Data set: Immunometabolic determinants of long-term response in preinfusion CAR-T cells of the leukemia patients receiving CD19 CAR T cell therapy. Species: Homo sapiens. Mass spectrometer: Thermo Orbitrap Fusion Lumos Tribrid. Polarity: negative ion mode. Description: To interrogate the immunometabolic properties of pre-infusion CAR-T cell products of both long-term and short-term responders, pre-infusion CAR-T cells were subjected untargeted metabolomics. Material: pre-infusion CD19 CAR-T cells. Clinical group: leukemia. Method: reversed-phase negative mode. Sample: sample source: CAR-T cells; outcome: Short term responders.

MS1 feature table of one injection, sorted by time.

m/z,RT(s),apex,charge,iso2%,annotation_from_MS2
536.8852,55,5.3e6,1,8,
672.8605,55,4.7e6,-,-,
808.8358,55,3.8e6,1,-,
468.8975,55,3.6e6,-,-,
868.8363,55,3.5e6,1,-,
732.8614,55,3.4e6,1,-,
876.8229,55,2.9e6,1,9,
936.8240,55,2.8e6,1,-,
698.8680,55,2.5e6,-,-,
1268.7757,55,2.1e6,1,-,
895.3449,55,2.0e6,-,-,
400.9099,55,1.7e6,-,-,
134.0475,55,1.6e6,-,-,
1302.7676,55,1.6e6,-,-,
664.8738,55,1.4e6,1,-,
835.3447,55,1.3e6,2,-,
1276.7617,55,1.1e6,-,-,
1310.7562,55,1.1e6,1,-,
971.3195,55,1.1e6,2,-,
178.2936,55,1.0e6,-,-,
332.9226,55,9.9e5,-,-,
1378.7436,55,9.8e5,-,-,
1138.1241,55,9.8e5,-,-,
1070.1372,55,9.4e5,-,-,
774.8418,55,9.0e5,-,-,
910.8170,55,9.0e5,-,-,
842.8292,55,9.0e5,1,-,
978.8052,55,8.6e5,-,-,
733.3629,55,8.5e5,2,-,
1438.7411,55,7.2e5,-,-,
1370.7541,55,7.2e5,-,-,
699.3694,55,6.7e5,-,-,
1352.7375,55,6.3e5,-,-,
606.8733,55,6.0e5,-,-,
1269.2768,55,5.9e5,2,-,
674.8608,55,5.8e5,-,-,
1250.7558,55,5.6e5,1,-,
1075.4610,55,5.1e5,-,-,
1110.4739,55,4.5e5,-,-,
620.8466,55,4.3e5,-,-,
112.9858,56,2.6e7,1,-,
201.6817,56,1.3e6,-,-,
178.2906,56,1.0e6,-,-,
719.8602,56,5.5e5,-,-,
264.9348,56,5.3e5,-,-,
821.8432,56,4.5e5,-,-,
254.9268,56,9.7e6,-,-,
322.9144,56,8.7e6,-,-,
164.9575,56,7.6e6,-,-,
390.9021,56,7.1e6,-,-,
202.0931,56,6.5e6,-,-,
442.8947,56,6.3e6,-,-,
510.8819,56,5.9e6,-,-,
458.8895,56,5.7e6,-,-,
578.8696,56,4.9e6,-,-,
526.8770,56,4.5e6,-,-,
202.0963,56,4.5e6,-,-,
232.9447,56,3.4e6,-,-,
646.8575,56,3.1e6,-,-,
202.1024,56,2.0e6,-,-,
782.8315,56,1.4e6,-,-,
850.8201,56,8.0e5,-,-,
284.9162,56,7.9e5,-,-,
202.0900,57,1.1e7,-,-,
306.9197,57,7.6e6,-,-,
238.9320,57,7.0e6,-,-,
374.9071,57,5.4e6,-,-,
202.0879,57,4.6e6,-,-,
312.8856,57,3.4e6,-,-,
434.8629,57,2.0e6,-,-,
202.0994,57,3.2e6,-,-,
202.4739,57,2.7e6,3,-,
218.8742,57,1.8e6,-,-,
220.8716,57,1.7e6,-,-,
201.6875,57,1.7e6,-,-,
201.3516,57,1.2e6,-,-,
808.2856,57,8.4e5,-,-,
201.0716,57,6.1e5,-,-,
278.8301,58,3.8e6,-,-,
237.0919,58,3.6e6,-,-,
276.8331,58,3.0e6,-,-,
280.8272,58,2.0e6,-,-,
454.7036,58,1.5e6,-,-,
336.7890,58,1.2e6,-,-,
334.7933,58,9.3e5,-,-,
394.7478,58,8.8e5,-,-,
338.7859,58,8.2e5,-,-,
456.7004,58,7.9e5,-,-,
268.8015,58,1.2e7,-,-,
270.7985,58,7.4e6,-,-,
266.8044,58,7.2e6,-,-,
410.7426,58,4.4e6,-,-,
468.7011,58,3.7e6,-,-,
352.7839,58,3.6e6,-,-,
234.8692,58,3.5e6,-,-,
502.6335,58,3.3e6,-,-,
560.5919,58,3.2e6,-,-,
210.8424,58,3.2e6,-,-,
526.6600,58,3.2e6,-,-,
326.7603,58,3.1e6,-,-,
470.6981,58,3.1e6,-,-,
528.6570,58,3.0e6,-,-,
350.7869,58,2.8e6,-,-,
412.7396,58,2.7e6,-,-,
292.8281,58,2.7e6,-,-,
328.7574,58,2.6e6,-,-,
388.7608,58,2.6e6,-,-,
444.6747,58,2.5e6,-,-,
408.7456,58,2.5e6,-,-,
272.7956,58,2.4e6,-,-,
236.8664,58,2.4e6,-,-,
208.8452,58,2.3e6,-,-,
294.8251,58,2.3e6,-,-,
504.6306,58,2.2e6,-,-,
442.6776,58,2.1e6,-,-,
500.6364,58,2.1e6,-,-,
584.6188,58,2.0e6,-,-,
295.0506,58,2.0e6,-,-,
386.7160,58,2.0e6,-,-,
384.7190,58,1.9e6,-,-,
446.6718,58,1.8e6,-,-,
466.7041,58,1.7e6,-,-,
324.7632,58,1.7e6,-,-,
390.7578,58,1.7e6,-,-,
354.7810,58,1.7e6,-,-,
588.6126,58,1.7e6,-,-,
452.7067,58,1.6e6,-,-,
644.5747,58,1.5e6,-,-,
530.6539,58,1.5e6,-,-,
212.8398,58,1.5e6,-,-,
472.7430,58,1.4e6,-,-,
386.7637,58,1.4e6,-,-,
544.6289,58,1.2e6,-,-,
506.6274,58,1.2e6,-,-,
524.6629,58,1.2e6,-,-,
412.7874,58,1.2e6,-,-,
472.6953,58,1.2e6,-,-,
530.7020,58,1.2e6,-,-,
440.6806,58,1.1e6,-,-,
588.6606,58,1.1e6,-,-,
388.7133,58,9.9e5,-,-,
484.6739,58,9.8e5,-,-,
542.6328,58,9.7e5,-,-,
330.7545,58,9.4e5,-,-,
284.7756,58,8.5e5,-,-,
486.6698,58,8.3e5,-,-,
528.7047,58,8.2e5,-,-,
532.6987,58,8.1e5,-,-,
450.7108,58,8.0e5,-,-,
382.7220,58,7.8e5,-,-,
392.7534,58,7.7e5,-,-,
296.8220,58,7.7e5,-,-,
414.7366,58,7.5e5,-,-,
590.6574,58,7.3e5,-,-,
286.7726,58,6.9e5,-,-,
426.7163,58,6.8e5,-,-,
448.6689,58,6.7e5,-,-,
622.5883,58,6.7e5,-,-,
446.7195,58,6.5e5,-,-,
440.7203,58,6.3e5,-,-,
504.6773,58,6.2e5,-,-,
282.7785,58,6.2e5,-,-,
506.6738,58,6.1e5,-,-,
297.0475,58,6.0e5,-,-,
564.6285,58,5.8e5,-,-,
552.6838,58,5.7e5,-,-,
368.7577,58,5.2e5,-,-,
366.7605,58,5.0e5,-,-,
646.6192,58,4.9e5,-,-,
494.7248,58,4.9e5,-,-,
428.7134,58,4.6e5,-,-,
342.7345,58,4.6e5,-,-,
648.6158,58,4.5e5,-,-,
586.6629,58,4.5e5,-,-,
668.6014,58,4.4e5,-,-,
136.8921,59,3.5e6,-,-,
330.8020,59,3.2e6,-,-,
152.8842,59,3.2e6,-,-,
270.8462,59,3.0e6,-,-,
272.8433,59,2.9e6,-,-,
150.8872,59,2.8e6,-,-,
214.8844,59,2.4e6,-,-,
328.8049,59,2.3e6,-,-,
332.7991,59,1.5e6,-,-,
390.8055,59,1.3e6,-,-,
414.7846,59,1.2e6,-,-,
470.7457,59,1.0e6,-,-,
274.8403,59,9.4e5,-,-,
354.8286,59,9.3e5,-,-,
450.7614,59,8.7e5,-,-,
448.7643,59,6.9e5,-,-,
474.7400,59,5.8e5,-,-,
215.0334,59,5.7e5,-,-,
394.7996,59,5.5e5,-,-,
356.8258,59,5.3e5,-,-,
346.7761,59,5.2e5,-,-,
534.7439,59,4.4e5,-,-,
154.9289,60,1.5e7,-,-,
153.8693,60,6.5e6,-,-,
160.8428,60,6.4e6,-,-,
162.8399,60,6.1e6,-,-,
156.9259,60,4.8e6,-,-,
155.8664,60,4.3e6,-,-,
212.8873,60,3.7e6,-,-,
332.8468,60,2.2e6,-,-,
164.8369,60,2.1e6,-,-,
392.8027,60,1.4e6,-,-,
136.9181,60,1.4e6,-,-,
334.8439,60,1.3e6,-,-,
124.0078,60,1.1e6,-,-,
157.8636,60,9.2e5,-,-,
256.8774,60,7.9e5,-,-,
474.7878,60,5.9e5,-,-,
138.9152,60,4.6e5,-,-,
216.8815,60,4.4e5,-,-,
274.8880,60,2.7e6,-,-,
276.8849,60,9.0e5,-,-,
452.8060,60,6.1e5,-,-,
197.8095,61,5.7e7,1,49,
195.8126,61,4.5e7,-,-,
201.8052,61,6.1e6,-,-,
394.8472,61,1.3e6,-,-,
216.9291,61,4.8e6,-,-,
132.9469,61,4.1e6,-,-,
174.8404,61,3.4e6,-,-,
146.0465,61,3.0e6,1,-,
198.9195,61,2.2e6,-,-,
336.8887,61,2.1e6,-,-,
176.8375,61,1.1e6,-,-,
209.8089,61,8.9e5,-,-,
456.8482,61,8.9e5,-,-,
207.8116,61,6.1e5,-,-,
318.8781,61,5.1e5,-,-,
217.0490,62,4.4e6,1,32,
134.9439,62,1.5e6,-,-,
314.9068,62,1.3e6,-,-,
473.0229,62,1.1e6,1,67,
434.8660,62,6.6e5,-,-,
181.0726,62,6.0e5,-,-,
242.0809,62,5.9e5,-,-,
592.9824,62,5.0e5,1,54,
477.0644,62,9.6e6,1,4,
415.0642,62,6.5e6,1,29,
194.9480,62,4.9e6,-,-,
176.9367,62,3.8e6,-,-,
597.0240,62,2.5e6,1,5,
535.0234,62,1.7e6,1,38,
202.0644,62,1.5e6,-,-,
737.2003,62,1.4e6,1,-,
195.0525,62,1.1e6,1,-,
716.9835,62,7.2e5,1,-,
379.0872,62,4.6e5,1,-,
279.0497,62,4.5e5,-,-,
357.1053,63,6.7e7,1,3,
455.0827,63,5.1e6,1,4,
257.8122,63,1.3e6,-,-,
259.8091,63,1.3e6,-,-,
715.2180,63,9.4e5,1,8,
575.0418,63,9.0e5,1,-,
223.8324,63,7.0e5,-,-,
445.9940,63,6.2e5,1,33,
261.8061,63,4.7e5,-,-,
259.0234,63,4.6e5,-,-,
695.0013,63,4.4e5,-,-,
134.8952,63,1.1e7,-,-,
136.8924,63,3.6e6,-,-,
135.8954,63,1.2e6,1,34,
221.8353,63,1.2e6,-,-,
229.0128,63,9.8e5,-,-,
132.9008,63,5.2e5,-,-,
172.8433,64,3.4e6,-,-,
179.8428,64,9.5e5,-,-,
445.0551,64,5.7e5,1,-,
177.8457,65,8.6e5,-,-,
375.0716,65,4.6e5,1,27,
193.8169,66,2.7e6,-,-,
196.8131,67,9.0e5,-,-,
200.8076,67,5.2e5,-,-,
196.8964,70,8.6e5,-,-,
565.0492,72,1.1e6,1,-,Uridine diphosphate glucose; C15H24N2O17P2 [M-H]-
117.9291,73,8.2e5,1,-,
322.0453,73,3.2e6,1,-,
202.0900,73,1.3e6,-,-,
377.0865,74,2.6e7,1,31,
341.1096,74,1.4e7,1,3,
387.1152,74,9.3e6,1,3,
439.0867,74,7.0e6,1,4,
459.0459,74,1.5e6,1,7,
429.9980,74,1.3e6,1,29,
435.0453,74,9.3e5,1,54,
202.0612,74,8.7e5,-,-,
497.0458,74,8.4e5,1,33,
445.0741,74,8.2e5,1,29,
465.9747,74,8.1e5,1,75,
455.1029,74,6.1e5,1,-,
683.2268,74,5.4e5,1,-,
719.2037,74,5.1e5,1,34,
664.1626,74,5.1e5,1,-,
116.9287,75,7.8e6,-,-,
117.9288,75,9.8e5,1,-,
209.8339,75,9.0e5,-,-,
440.0268,75,4.5e5,-,-,
205.8393,75,3.1e6,1,95,
125.8736,75,7.5e5,-,-,
606.0753,77,4.3e6,1,5,
134.0474,77,1.7e6,1,-,Adenine; C5H5N5 [M-H]-
628.0575,78,5.4e5,1,5,
558.0650,82,1.4e6,1,4,C15H22N5O14P2-
133.0145,82,1.2e6,1,-,C4H5O5-
125.8734,82,7.0e5,-,-,
225.8976,84,1.0e6,-,-,
150.0424,86,4.7e5,-,-,
125.8733,87,7.2e5,-,-,
127.8705,87,4.6e5,-,-,
215.8687,88,1.3e6,-,-,
217.8658,88,8.1e5,-,-,
323.0288,89,4.4e6,1,2,
134.8948,89,6.2e5,-,-,
348.1684,90,1.4e6,1,-,
189.0342,90,6.5e5,1,4,C6H9N2O3S-
123.9466,90,6.4e5,-,-,
394.1738,90,5.5e5,1,-,
270.0523,90,5.2e5,1,17,
269.0446,90,5.0e5,-,-,
215.8685,93,1.4e6,-,-,
217.8655,93,8.4e5,-,-,
205.8390,94,1.9e6,1,95,
209.8335,94,5.9e5,-,-,
197.8089,94,2.6e6,1,46,
195.8116,94,2.1e6,-,-,
277.8212,96,5.7e5,-,-,
273.8273,96,1.9e6,1,97,
351.8435,96,8.7e5,-,-,
353.8406,96,4.9e5,1,15,
248.9604,96,4.8e5,-,-,
112.9856,97,3.3e7,1,1,
283.8560,97,5.1e5,1,58,
346.0560,97,8.2e6,1,2,
125.8733,98,4.5e5,-,-,
362.0511,100,2.5e6,1,2,
233.9469,101,4.8e5,1,-,
213.8893,101,6.2e5,-,-,
116.9287,102,6.8e6,-,-,
112.9858,102,4.0e6,-,-,
125.8733,102,5.7e5,-,-,
125.8733,104,6.0e5,-,-,
347.0401,109,1.2e6,1,2,Inosine-5'-monophosphate; C10H13N4O8P [M-H]-
306.0767,112,4.3e5,-,-,
145.9310,113,8.7e5,-,-,
125.8733,117,5.2e5,-,-,
352.8539,117,4.6e5,-,-,
235.9262,117,3.0e6,-,-,
207.9307,117,1.2e6,1,-,
202.0896,119,5.2e5,-,-,
114.0276,119,4.3e5,-,-,
135.0316,121,2.6e6,1,-,C5H3N4O-
203.9655,121,8.1e5,1,-,
195.0456,121,4.3e7,1,2,
293.9624,121,5.9e6,-,-,
444.0093,121,4.7e6,1,5,
413.0799,121,1.2e6,1,6,
188.9806,121,1.0e6,-,-,
113.0217,121,1.0e6,-,-,
465.9912,121,9.9e5,1,6,
202.0900,121,9.8e5,-,-,
283.9336,121,8.2e5,1,34,
496.9211,121,6.3e5,1,9,
249.9725,121,5.8e5,1,-,
202.0931,121,5.2e5,-,-,
247.9569,121,4.7e5,2,-,
194.0396,122,1.3e6,-,-,
202.0612,122,4.6e5,-,-,
202.0579,123,5.0e5,-,-,
191.0205,123,1.3e6,1,-,Citric acid; C6H8O7 [M-H]-
205.8390,135,8.1e5,-,-,
197.8089,135,7.3e5,1,43,
195.8116,135,5.8e5,-,-,
207.8363,135,8.0e5,-,-,
207.9307,140,1.3e6,-,-,
215.8685,140,9.3e5,-,-,
225.8974,140,8.5e5,-,-,
217.8655,140,5.6e5,1,-,
128.0354,144,1.4e6,-,-,C5H6NO3-
145.9310,146,9.3e5,-,-,
352.8538,151,5.4e5,-,-,
235.9261,154,3.3e6,1,-,
190.9288,156,6.9e5,-,-,
146.9388,157,4.5e5,-,-,
203.9659,162,6.5e5,-,-,
239.9436,162,4.4e5,-,-,
121.0443,163,5.2e7,1,1,
296.0075,163,5.6e6,-,-,
265.0780,163,2.9e6,1,2,
122.0474,163,2.7e6,1,2,
220.9694,163,1.5e6,1,-,
281.8859,163,1.2e6,1,92,
297.0146,163,1.2e6,1,38,
245.9092,163,1.0e6,1,65,
440.0412,163,6.8e5,1,3,
102.0276,163,5.6e5,1,-,
